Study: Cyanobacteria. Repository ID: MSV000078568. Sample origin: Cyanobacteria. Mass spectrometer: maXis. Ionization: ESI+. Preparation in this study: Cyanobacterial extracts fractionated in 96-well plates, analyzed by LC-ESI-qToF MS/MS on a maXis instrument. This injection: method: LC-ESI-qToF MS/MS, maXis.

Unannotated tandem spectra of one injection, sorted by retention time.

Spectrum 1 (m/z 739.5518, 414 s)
mz = 158.1156, int = 24
mz = 190.9352, int = 24
mz = 286.0555, int = 26
mz = 349.1819, int = 27
mz = 352.1957, int = 24
mz = 361.2013, int = 24
mz = 391.2505, int = 29
mz = 464.2341, int = 27
mz = 612.3629, int = 100
mz = 613.3651, int = 42
mz = 614.3578, int = 36
mz = 640.7633, int = 27
mz = 663.7000, int = 24
mz = 664.8694, int = 29

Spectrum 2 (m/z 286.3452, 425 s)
mz = 49.9558, int = 32
mz = 141.9711, int = 34
mz = 155.1812, int = 25
mz = 173.0072, int = 34
mz = 175.1182, int = 26
mz = 208.1412, int = 27
mz = 211.1437, int = 25
mz = 220.9290, int = 25
mz = 225.0136, int = 26
mz = 232.9394, int = 30
mz = 236.1304, int = 33
mz = 248.0886, int = 36
mz = 284.2977, int = 30
mz = 284.3279, int = 100

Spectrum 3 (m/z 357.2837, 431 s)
mz = 124.8794, int = 12
mz = 128.0529, int = 12
mz = 143.0571, int = 11
mz = 144.1063, int = 11
mz = 210.0263, int = 11
mz = 219.1036, int = 13
mz = 251.0947, int = 12
mz = 288.9135, int = 11
mz = 323.1831, int = 12
mz = 325.2122, int = 12
mz = 326.2206, int = 13
mz = 355.1824, int = 16
mz = 355.2215, int = 100
mz = 355.2826, int = 23

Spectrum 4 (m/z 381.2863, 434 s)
mz = 115.0380, int = 50
mz = 128.9552, int = 48
mz = 145.9445, int = 46
mz = 229.9182, int = 48
mz = 264.9351, int = 60
mz = 268.1615, int = 59
mz = 303.1811, int = 60
mz = 303.2643, int = 51
mz = 324.1533, int = 61
mz = 331.0947, int = 57
mz = 370.1940, int = 50
mz = 378.2594, int = 59
mz = 379.2184, int = 100
mz = 379.3206, int = 56

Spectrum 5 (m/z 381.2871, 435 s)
mz = 128.9846, int = 75
mz = 143.0808, int = 80
mz = 195.1173, int = 100
mz = 258.9506, int = 82
mz = 303.1636, int = 77
mz = 305.2150, int = 79
mz = 311.1858, int = 95
mz = 328.1823, int = 98
mz = 334.1870, int = 100
mz = 341.1793, int = 96
mz = 358.3434, int = 84
mz = 367.2131, int = 80
mz = 379.2080, int = 84
mz = 379.2804, int = 82

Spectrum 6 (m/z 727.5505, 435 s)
mz = 106.0754, int = 20
mz = 171.0809, int = 25
mz = 216.1499, int = 21
mz = 220.1031, int = 23
mz = 273.0754, int = 21
mz = 311.3017, int = 21
mz = 354.1627, int = 21
mz = 367.1750, int = 26
mz = 399.2674, int = 22
mz = 577.4198, int = 23
mz = 614.3771, int = 100
mz = 615.3785, int = 64
mz = 683.2418, int = 27
mz = 694.3250, int = 23

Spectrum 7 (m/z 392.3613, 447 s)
mz = 136.0723, int = 21
mz = 150.0847, int = 29
mz = 164.1046, int = 26
mz = 178.1191, int = 24
mz = 221.1721, int = 100
mz = 222.1802, int = 58
mz = 236.1633, int = 46
mz = 237.1672, int = 21
mz = 249.2083, int = 20
mz = 250.1749, int = 67
mz = 290.2077, int = 26
mz = 293.2113, int = 44
mz = 374.3013, int = 100
mz = 375.3052, int = 43

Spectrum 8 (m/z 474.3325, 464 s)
mz = 281.7368, int = 84
mz = 297.3364, int = 72
mz = 305.0834, int = 75
mz = 363.8806, int = 70
mz = 373.1487, int = 81
mz = 379.1971, int = 73
mz = 387.2459, int = 100
mz = 392.2080, int = 73
mz = 393.2570, int = 75
mz = 415.6724, int = 73
mz = 426.8930, int = 78
mz = 443.3565, int = 81
mz = 466.1317, int = 75
mz = 472.3005, int = 81

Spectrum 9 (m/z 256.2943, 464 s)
mz = 95.0824, int = 67
mz = 111.0770, int = 93
mz = 129.0119, int = 90
mz = 131.0840, int = 81
mz = 156.1400, int = 72
mz = 172.1683, int = 81
mz = 175.8541, int = 81
mz = 192.9426, int = 100
mz = 195.1159, int = 69
mz = 199.0272, int = 91
mz = 213.9178, int = 67
mz = 214.9112, int = 81
mz = 223.1849, int = 76
mz = 225.1365, int = 72

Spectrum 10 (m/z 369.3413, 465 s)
mz = 86.0253, int = 73
mz = 95.0863, int = 90
mz = 121.1011, int = 82
mz = 127.1089, int = 96
mz = 179.9818, int = 69
mz = 208.1445, int = 75
mz = 213.0534, int = 84
mz = 243.1270, int = 94
mz = 258.2181, int = 76
mz = 260.8600, int = 96
mz = 285.0804, int = 71
mz = 345.2168, int = 100
mz = 348.1516, int = 96
mz = 367.2904, int = 84

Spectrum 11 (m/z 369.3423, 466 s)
mz = 189.0318, int = 83
mz = 194.0971, int = 94
mz = 222.1515, int = 81
mz = 263.1441, int = 89
mz = 292.1739, int = 98
mz = 293.2123, int = 83
mz = 319.2672, int = 83
mz = 321.1226, int = 79
mz = 331.2305, int = 100
mz = 332.2224, int = 79
mz = 355.2092, int = 85
mz = 367.0538, int = 83
mz = 367.1834, int = 83
mz = 367.2864, int = 94

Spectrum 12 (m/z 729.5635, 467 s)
mz = 111.0917, int = 27
mz = 155.0726, int = 31
mz = 188.1190, int = 28
mz = 199.1340, int = 29
mz = 211.0286, int = 27
mz = 289.1711, int = 29
mz = 291.2086, int = 31
mz = 363.2661, int = 29
mz = 403.1256, int = 30
mz = 481.8201, int = 27
mz = 507.3868, int = 31
mz = 616.3934, int = 100
mz = 617.3930, int = 51
mz = 727.4591, int = 56

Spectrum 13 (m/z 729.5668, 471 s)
mz = 146.0670, int = 18
mz = 163.1498, int = 18
mz = 215.1767, int = 20
mz = 271.0926, int = 23
mz = 292.1815, int = 25
mz = 394.9512, int = 18
mz = 462.8710, int = 21
mz = 512.2792, int = 18
mz = 521.1412, int = 19
mz = 616.4003, int = 100
mz = 617.3926, int = 27
mz = 702.9042, int = 22
mz = 725.4129, int = 21
mz = 727.4609, int = 30

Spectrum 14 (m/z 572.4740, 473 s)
mz = 228.1381, int = 58
mz = 288.9200, int = 58
mz = 289.1466, int = 63
mz = 332.2542, int = 56
mz = 362.0940, int = 58
mz = 411.7815, int = 55
mz = 417.2270, int = 63
mz = 436.9550, int = 55
mz = 437.8873, int = 60
mz = 484.2508, int = 55
mz = 495.8238, int = 55
mz = 569.3088, int = 71
mz = 570.3198, int = 100
mz = 570.8105, int = 66

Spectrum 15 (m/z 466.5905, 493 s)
mz = 104.0396, int = 78
mz = 136.0492, int = 92
mz = 136.0887, int = 87
mz = 177.0937, int = 71
mz = 221.9968, int = 76
mz = 254.0295, int = 97
mz = 268.1418, int = 78
mz = 277.1156, int = 75
mz = 327.6777, int = 86
mz = 373.2019, int = 82
mz = 373.7134, int = 82
mz = 419.0910, int = 100
mz = 446.4242, int = 79
mz = 464.2809, int = 76

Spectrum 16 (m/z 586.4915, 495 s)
mz = 155.0028, int = 72
mz = 160.0834, int = 75
mz = 167.1496, int = 88
mz = 206.1219, int = 73
mz = 211.1350, int = 100
mz = 219.0650, int = 97
mz = 230.1927, int = 73
mz = 241.1199, int = 75
mz = 245.1353, int = 83
mz = 300.9153, int = 72
mz = 329.0660, int = 77
mz = 334.2378, int = 92
mz = 488.7060, int = 85
mz = 551.3657, int = 75

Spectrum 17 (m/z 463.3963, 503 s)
mz = 120.0912, int = 90
mz = 144.9818, int = 70
mz = 185.1066, int = 100
mz = 226.9522, int = 85
mz = 239.0569, int = 95
mz = 348.6895, int = 77
mz = 355.8386, int = 87
mz = 369.1337, int = 72
mz = 382.1978, int = 74
mz = 398.9080, int = 72
mz = 433.0862, int = 97
mz = 446.7267, int = 80
mz = 449.4101, int = 85
mz = 456.2538, int = 97

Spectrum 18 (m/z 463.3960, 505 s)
mz = 142.9996, int = 17
mz = 169.1029, int = 16
mz = 183.1294, int = 18
mz = 185.1133, int = 100
mz = 186.1174, int = 20
mz = 200.1033, int = 23
mz = 252.1296, int = 18
mz = 304.0232, int = 22
mz = 329.9360, int = 22
mz = 334.8563, int = 17
mz = 361.2648, int = 18
mz = 375.8474, int = 17
mz = 461.3013, int = 31
mz = 461.3375, int = 19

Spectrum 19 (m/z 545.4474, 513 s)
mz = 105.0203, int = 10
mz = 119.0836, int = 8
mz = 175.1288, int = 10
mz = 191.1055, int = 9
mz = 213.2106, int = 9
mz = 217.1986, int = 8
mz = 278.2231, int = 9
mz = 313.9688, int = 9
mz = 333.2021, int = 26
mz = 345.0831, int = 9
mz = 387.2138, int = 8
mz = 434.3238, int = 9
mz = 491.5126, int = 10
mz = 543.3607, int = 100

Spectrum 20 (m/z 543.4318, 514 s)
mz = 226.9435, int = 86
mz = 270.1245, int = 82
mz = 343.7944, int = 67
mz = 349.0728, int = 79
mz = 453.7582, int = 87
mz = 465.7531, int = 68
mz = 466.5308, int = 78
mz = 489.9964, int = 74
mz = 498.4956, int = 64
mz = 507.5071, int = 64
mz = 511.8067, int = 68
mz = 518.9587, int = 81
mz = 540.3653, int = 100
mz = 541.3563, int = 93

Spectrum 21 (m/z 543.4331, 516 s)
mz = 133.0852, int = 58
mz = 200.1208, int = 58
mz = 270.9751, int = 98
mz = 291.2457, int = 59
mz = 293.0997, int = 59
mz = 303.1710, int = 60
mz = 331.1905, int = 73
mz = 371.8926, int = 59
mz = 398.2215, int = 57
mz = 498.5049, int = 84
mz = 527.7460, int = 61
mz = 540.3522, int = 79
mz = 540.8536, int = 100
mz = 543.4359, int = 94

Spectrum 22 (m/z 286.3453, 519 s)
mz = 90.9767, int = 26
mz = 149.9920, int = 22
mz = 175.0130, int = 25
mz = 198.1267, int = 26
mz = 216.9642, int = 30
mz = 220.9305, int = 61
mz = 233.9461, int = 31
mz = 248.8794, int = 27
mz = 251.1924, int = 23
mz = 256.1784, int = 30
mz = 265.7164, int = 30
mz = 266.7977, int = 20
mz = 284.2906, int = 100
mz = 284.3242, int = 19

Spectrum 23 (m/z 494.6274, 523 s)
mz = 113.0615, int = 69
mz = 119.0794, int = 73
mz = 179.1391, int = 66
mz = 221.1499, int = 78
mz = 226.9499, int = 100
mz = 249.1026, int = 69
mz = 356.9100, int = 78
mz = 365.2686, int = 94
mz = 399.6564, int = 79
mz = 431.0022, int = 69
mz = 452.3141, int = 75
mz = 460.2935, int = 85
mz = 485.3339, int = 75
mz = 492.7761, int = 76

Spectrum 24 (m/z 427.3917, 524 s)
mz = 163.0584, int = 43
mz = 216.9173, int = 50
mz = 225.2258, int = 43
mz = 226.9486, int = 77
mz = 269.2250, int = 43
mz = 288.9223, int = 97
mz = 291.0587, int = 35
mz = 309.1356, int = 40
mz = 331.1599, int = 42
mz = 363.2085, int = 36
mz = 382.1905, int = 42
mz = 393.0987, int = 35
mz = 424.7693, int = 37
mz = 425.2809, int = 100

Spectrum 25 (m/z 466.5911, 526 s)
mz = 111.0390, int = 79
mz = 111.8752, int = 77
mz = 117.0703, int = 91
mz = 137.0538, int = 75
mz = 159.1129, int = 94
mz = 232.9213, int = 100
mz = 285.1841, int = 81
mz = 326.3137, int = 83
mz = 327.3535, int = 94
mz = 359.1048, int = 87
mz = 397.2365, int = 83
mz = 403.1286, int = 77
mz = 408.1589, int = 87
mz = 463.7672, int = 85

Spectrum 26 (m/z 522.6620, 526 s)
mz = 209.1992, int = 65
mz = 213.1816, int = 54
mz = 233.1583, int = 56
mz = 270.3092, int = 100
mz = 331.1632, int = 61
mz = 401.2129, int = 71
mz = 411.1921, int = 56
mz = 412.7917, int = 61
mz = 413.2568, int = 63
mz = 443.2467, int = 56
mz = 481.1552, int = 54
mz = 495.2258, int = 68
mz = 514.7911, int = 70
mz = 520.7960, int = 76

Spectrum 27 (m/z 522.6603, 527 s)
mz = 145.0611, int = 58
mz = 193.1194, int = 54
mz = 209.1994, int = 56
mz = 262.2115, int = 53
mz = 283.0208, int = 58
mz = 283.1714, int = 59
mz = 291.1889, int = 75
mz = 292.1990, int = 100
mz = 434.1892, int = 56
mz = 440.2230, int = 61
mz = 447.3417, int = 53
mz = 451.3494, int = 67
mz = 485.7802, int = 60
mz = 519.2683, int = 52

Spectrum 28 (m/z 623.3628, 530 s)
mz = 423.2076, int = 36
mz = 457.1811, int = 35
mz = 462.2460, int = 48
mz = 477.2306, int = 52
mz = 479.2014, int = 40
mz = 500.2429, int = 36
mz = 507.4214, int = 40
mz = 531.2396, int = 100
mz = 549.2490, int = 49
mz = 550.2594, int = 76
mz = 551.2684, int = 83
mz = 553.2458, int = 39
mz = 559.2313, int = 46
mz = 577.2350, int = 48

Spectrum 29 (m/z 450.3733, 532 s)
mz = 123.1221, int = 26
mz = 128.9576, int = 26
mz = 182.0972, int = 29
mz = 226.9496, int = 28
mz = 295.0927, int = 32
mz = 319.1673, int = 28
mz = 347.2015, int = 27
mz = 365.1342, int = 32
mz = 377.6909, int = 30
mz = 390.2921, int = 100
mz = 391.3005, int = 34
mz = 392.3006, int = 31
mz = 425.3317, int = 31
mz = 447.2366, int = 27

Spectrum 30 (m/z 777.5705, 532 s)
mz = 141.0536, int = 33
mz = 173.1358, int = 39
mz = 231.0151, int = 34
mz = 331.1882, int = 77
mz = 348.1737, int = 31
mz = 465.2853, int = 33
mz = 469.2772, int = 100
mz = 470.2731, int = 51
mz = 470.8870, int = 31
mz = 549.2687, int = 83
mz = 551.2715, int = 44
mz = 608.3387, int = 54
mz = 650.0358, int = 35
mz = 773.4802, int = 41

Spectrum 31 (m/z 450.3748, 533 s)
mz = 109.0994, int = 7
mz = 133.0989, int = 6
mz = 237.1103, int = 7
mz = 250.1822, int = 7
mz = 284.1132, int = 8
mz = 284.2910, int = 7
mz = 373.2675, int = 7
mz = 390.2950, int = 100
mz = 390.3490, int = 7
mz = 391.2346, int = 6
mz = 391.2993, int = 48
mz = 413.1803, int = 7
mz = 441.7943, int = 7
mz = 444.4419, int = 7

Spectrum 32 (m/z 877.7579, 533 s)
mz = 390.2955, int = 24
mz = 391.2977, int = 9
mz = 450.3185, int = 100
mz = 451.3197, int = 35
mz = 452.3246, int = 6

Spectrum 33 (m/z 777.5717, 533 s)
mz = 171.1062, int = 36
mz = 186.0418, int = 36
mz = 197.1168, int = 34
mz = 226.9460, int = 63
mz = 235.1714, int = 36
mz = 282.9135, int = 34
mz = 348.2181, int = 35
mz = 378.2285, int = 45
mz = 390.2983, int = 44
mz = 450.3181, int = 97
mz = 469.2765, int = 100
mz = 470.2716, int = 59
mz = 549.2698, int = 49
mz = 775.4536, int = 56

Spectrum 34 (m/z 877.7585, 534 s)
mz = 390.2964, int = 17
mz = 391.2966, int = 8
mz = 450.3182, int = 100
mz = 451.3209, int = 23
mz = 452.3206, int = 6

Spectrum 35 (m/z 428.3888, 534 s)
mz = 95.0900, int = 5
mz = 131.0906, int = 5
mz = 157.0986, int = 5
mz = 258.1987, int = 5
mz = 266.2845, int = 31
mz = 267.2886, int = 8
mz = 279.1868, int = 5
mz = 284.2936, int = 8
mz = 308.2927, int = 27
mz = 368.3154, int = 100
mz = 369.3159, int = 38
mz = 370.3283, int = 7
mz = 386.3277, int = 6
mz = 425.2616, int = 5

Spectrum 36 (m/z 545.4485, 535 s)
mz = 109.0953, int = 77
mz = 133.9175, int = 76
mz = 158.9675, int = 98
mz = 161.1327, int = 100
mz = 163.1117, int = 80
mz = 176.1496, int = 68
mz = 181.1235, int = 91
mz = 336.1984, int = 73
mz = 346.7045, int = 71
mz = 369.1761, int = 74
mz = 396.2220, int = 91
mz = 422.2137, int = 79
mz = 542.7642, int = 71
mz = 543.3628, int = 77

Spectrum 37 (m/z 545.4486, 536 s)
mz = 136.9888, int = 32
mz = 217.1227, int = 33
mz = 235.1242, int = 34
mz = 278.1767, int = 32
mz = 305.0694, int = 32
mz = 322.2752, int = 39
mz = 333.1984, int = 54
mz = 334.2202, int = 44
mz = 363.3151, int = 35
mz = 451.7133, int = 42
mz = 481.2620, int = 42
mz = 510.3045, int = 43
mz = 512.4151, int = 33
mz = 543.3704, int = 100

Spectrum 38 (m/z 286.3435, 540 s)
mz = 220.9319, int = 4
mz = 284.2949, int = 100

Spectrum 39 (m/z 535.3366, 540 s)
mz = 137.1075, int = 62
mz = 149.0916, int = 50
mz = 228.1503, int = 52
mz = 247.1713, int = 50
mz = 248.1736, int = 49
mz = 318.8152, int = 53
mz = 405.2054, int = 54
mz = 435.2527, int = 67
mz = 437.2591, int = 69
mz = 447.2239, int = 78
mz = 507.2746, int = 100
mz = 508.3413, int = 49
mz = 533.3962, int = 88
mz = 533.8298, int = 50

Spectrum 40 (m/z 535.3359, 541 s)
mz = 145.1032, int = 42
mz = 148.9751, int = 31
mz = 195.1742, int = 34
mz = 262.8533, int = 31
mz = 305.1006, int = 29
mz = 413.2048, int = 29
mz = 430.2464, int = 29
mz = 435.2559, int = 35
mz = 436.2445, int = 37
mz = 447.2139, int = 66
mz = 506.2298, int = 49
mz = 507.2747, int = 100
mz = 508.2830, int = 44
mz = 533.3547, int = 38

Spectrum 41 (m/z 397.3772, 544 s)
mz = 125.1307, int = 48
mz = 156.1397, int = 59
mz = 159.1155, int = 73
mz = 160.9558, int = 53
mz = 271.1614, int = 57
mz = 283.9520, int = 54
mz = 297.1711, int = 48
mz = 315.1710, int = 67
mz = 327.9335, int = 49
mz = 328.0668, int = 48
mz = 332.1491, int = 59
mz = 346.7191, int = 100
mz = 357.1469, int = 55
mz = 390.1801, int = 57

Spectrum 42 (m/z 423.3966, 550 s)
mz = 124.9861, int = 58
mz = 138.9828, int = 64
mz = 149.0308, int = 64
mz = 163.0279, int = 58
mz = 174.1453, int = 66
mz = 219.0033, int = 58
mz = 261.1201, int = 60
mz = 277.0726, int = 67
mz = 288.9270, int = 100
mz = 349.3107, int = 60
mz = 357.1632, int = 66
mz = 360.2221, int = 69
mz = 372.0649, int = 59
mz = 421.2287, int = 95

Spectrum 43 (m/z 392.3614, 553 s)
mz = 116.0650, int = 88
mz = 149.0238, int = 79
mz = 149.1039, int = 82
mz = 163.1323, int = 81
mz = 214.2090, int = 81
mz = 225.1127, int = 86
mz = 234.1657, int = 77
mz = 247.1247, int = 100
mz = 279.1636, int = 81
mz = 296.0367, int = 77
mz = 304.1908, int = 88
mz = 310.3094, int = 89
mz = 313.1731, int = 79
mz = 389.2145, int = 89

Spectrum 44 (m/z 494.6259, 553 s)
mz = 129.1295, int = 75
mz = 155.0874, int = 75
mz = 206.0596, int = 84
mz = 209.0385, int = 100
mz = 226.9978, int = 74
mz = 243.2916, int = 64
mz = 294.2764, int = 65
mz = 335.2654, int = 74
mz = 351.1400, int = 81
mz = 356.8990, int = 70
mz = 393.3163, int = 62
mz = 417.7810, int = 64
mz = 455.1282, int = 65
mz = 462.2856, int = 67

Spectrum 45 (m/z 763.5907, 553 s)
mz = 203.9794, int = 31
mz = 211.2049, int = 61
mz = 226.9532, int = 51
mz = 265.9764, int = 31
mz = 275.2508, int = 32
mz = 343.2121, int = 30
mz = 362.2312, int = 32
mz = 381.2928, int = 31
mz = 392.3106, int = 70
mz = 393.3083, int = 40
mz = 469.2776, int = 100
mz = 483.2582, int = 34
mz = 535.2892, int = 43
mz = 761.4760, int = 39

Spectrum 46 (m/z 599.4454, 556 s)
mz = 183.0029, int = 79
mz = 199.0911, int = 77
mz = 225.1299, int = 73
mz = 338.1529, int = 66
mz = 351.1674, int = 64
mz = 398.8958, int = 66
mz = 423.2127, int = 71
mz = 430.9102, int = 64
mz = 437.2308, int = 84
mz = 554.7625, int = 63
mz = 566.8845, int = 66
mz = 596.6089, int = 61
mz = 597.4064, int = 100
mz = 597.8491, int = 67

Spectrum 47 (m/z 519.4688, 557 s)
mz = 98.0351, int = 57
mz = 101.0030, int = 54
mz = 187.7857, int = 66
mz = 225.0615, int = 63
mz = 235.9899, int = 64
mz = 284.3244, int = 53
mz = 286.2471, int = 58
mz = 292.9868, int = 70
mz = 295.9237, int = 51
mz = 309.1984, int = 49
mz = 395.2282, int = 55
mz = 503.2342, int = 53
mz = 517.3185, int = 63
mz = 517.3871, int = 100

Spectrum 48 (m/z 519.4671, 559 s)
mz = 157.0687, int = 42
mz = 209.1093, int = 54
mz = 211.9514, int = 38
mz = 217.1107, int = 37
mz = 305.2428, int = 38
mz = 310.2317, int = 39
mz = 312.8908, int = 44
mz = 411.1559, int = 44
mz = 437.1548, int = 40
mz = 463.0981, int = 43
mz = 485.3026, int = 42
mz = 513.2031, int = 86
mz = 517.2144, int = 48
mz = 517.3685, int = 100

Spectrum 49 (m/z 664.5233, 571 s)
mz = 93.0688, int = 66
mz = 140.1226, int = 66
mz = 175.0968, int = 74
mz = 178.1649, int = 82
mz = 226.9473, int = 100
mz = 295.2113, int = 73
mz = 341.2079, int = 73
mz = 356.9049, int = 68
mz = 363.9323, int = 76
mz = 488.2388, int = 90
mz = 523.6053, int = 85
mz = 524.8220, int = 74
mz = 661.4255, int = 100
mz = 661.9536, int = 77

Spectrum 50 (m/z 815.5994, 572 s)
mz = 179.1409, int = 13
mz = 326.7621, int = 15
mz = 332.2205, int = 15
mz = 337.1611, int = 15
mz = 473.2344, int = 20
mz = 488.2526, int = 100
mz = 489.2645, int = 37
mz = 490.2553, int = 43
mz = 491.2460, int = 19
mz = 492.2701, int = 14
mz = 628.3480, int = 13
mz = 710.4830, int = 13
mz = 777.2226, int = 14
mz = 812.4812, int = 14

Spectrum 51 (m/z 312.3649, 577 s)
mz = 134.9507, int = 61
mz = 149.0570, int = 63
mz = 159.1150, int = 66
mz = 191.1049, int = 86
mz = 193.1186, int = 90
mz = 195.1288, int = 80
mz = 201.0443, int = 100
mz = 211.1344, int = 49
mz = 250.9045, int = 80
mz = 251.7879, int = 54
mz = 270.2798, int = 54
mz = 272.9068, int = 62
mz = 293.2857, int = 51
mz = 294.1759, int = 70

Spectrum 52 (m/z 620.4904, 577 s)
mz = 158.9683, int = 57
mz = 159.9747, int = 67
mz = 197.0992, int = 69
mz = 211.0968, int = 56
mz = 260.1392, int = 58
mz = 277.1876, int = 65
mz = 311.2023, int = 53
mz = 335.2527, int = 68
mz = 434.3260, int = 67
mz = 505.3688, int = 56
mz = 526.7655, int = 57
mz = 598.7972, int = 57
mz = 609.4410, int = 100
mz = 618.4786, int = 80

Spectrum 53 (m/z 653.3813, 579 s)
mz = 421.2387, int = 33
mz = 422.2405, int = 34
mz = 451.2104, int = 33
mz = 465.2261, int = 42
mz = 466.2301, int = 35
mz = 503.2418, int = 42
mz = 504.2446, int = 32
mz = 521.2895, int = 33
mz = 522.2984, int = 32
mz = 549.2851, int = 100
mz = 566.2855, int = 92
mz = 567.2912, int = 46
mz = 575.2643, int = 46
mz = 593.2747, int = 34

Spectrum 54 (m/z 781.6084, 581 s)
mz = 185.0409, int = 25
mz = 285.2397, int = 24
mz = 301.0889, int = 19
mz = 373.1050, int = 33
mz = 387.1257, int = 18
mz = 469.2729, int = 57
mz = 470.2716, int = 23
mz = 541.2956, int = 41
mz = 555.3099, int = 23
mz = 583.3450, int = 33
mz = 597.3663, int = 26
mz = 684.4001, int = 20
mz = 693.4154, int = 100
mz = 694.4182, int = 38

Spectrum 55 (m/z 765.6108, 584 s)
mz = 107.0826, int = 25
mz = 158.9646, int = 26
mz = 285.2344, int = 40
mz = 430.9122, int = 25
mz = 432.2247, int = 22
mz = 447.2986, int = 23
mz = 469.2715, int = 100
mz = 524.5997, int = 21
mz = 537.3001, int = 30
mz = 538.3047, int = 24
mz = 540.3037, int = 32
mz = 566.8829, int = 21
mz = 603.4516, int = 22
mz = 763.3933, int = 22

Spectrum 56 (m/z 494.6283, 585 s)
mz = 221.1138, int = 53
mz = 226.9481, int = 83
mz = 243.2847, int = 89
mz = 269.3160, int = 70
mz = 270.3110, int = 57
mz = 288.9249, int = 100
mz = 294.1014, int = 55
mz = 356.9167, int = 57
mz = 423.8217, int = 58
mz = 435.3337, int = 61
mz = 460.1472, int = 67
mz = 491.4240, int = 54
mz = 491.9756, int = 58
mz = 492.2979, int = 61

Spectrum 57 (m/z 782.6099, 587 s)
mz = 158.9596, int = 30
mz = 211.2089, int = 21
mz = 226.9512, int = 35
mz = 313.2741, int = 23
mz = 386.8570, int = 21
mz = 425.1774, int = 29
mz = 430.9329, int = 24
mz = 469.2769, int = 46
mz = 470.2819, int = 32
mz = 505.1461, int = 22
mz = 653.3860, int = 100
mz = 654.3862, int = 90
mz = 655.3912, int = 29
mz = 780.5206, int = 29

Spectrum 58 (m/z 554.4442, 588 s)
mz = 161.1373, int = 60
mz = 216.9222, int = 64
mz = 223.1335, int = 60
mz = 265.1807, int = 68
mz = 317.1323, int = 58
mz = 345.2031, int = 69
mz = 418.8864, int = 60
mz = 482.1938, int = 57
mz = 493.2781, int = 60
mz = 500.8653, int = 68
mz = 540.7617, int = 65
mz = 551.8134, int = 61
mz = 552.3614, int = 100
mz = 552.4662, int = 83

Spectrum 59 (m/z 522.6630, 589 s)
mz = 121.0963, int = 45
mz = 177.1198, int = 48
mz = 199.1246, int = 43
mz = 221.0987, int = 54
mz = 270.3130, int = 100
mz = 317.0117, int = 54
mz = 349.1944, int = 48
mz = 409.7114, int = 48
mz = 415.9141, int = 60
mz = 480.5135, int = 57
mz = 516.3851, int = 47
mz = 519.3198, int = 48
mz = 519.4604, int = 45
mz = 520.1954, int = 45

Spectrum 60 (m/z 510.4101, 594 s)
mz = 226.9465, int = 13
mz = 307.8900, int = 9
mz = 397.2337, int = 13
mz = 404.7473, int = 11
mz = 449.3795, int = 9
mz = 469.3445, int = 9
mz = 478.3814, int = 9
mz = 493.4014, int = 9
mz = 500.8737, int = 13
mz = 507.2979, int = 20
mz = 507.7973, int = 13
mz = 508.3274, int = 13
mz = 508.5419, int = 100
mz = 508.5752, int = 90
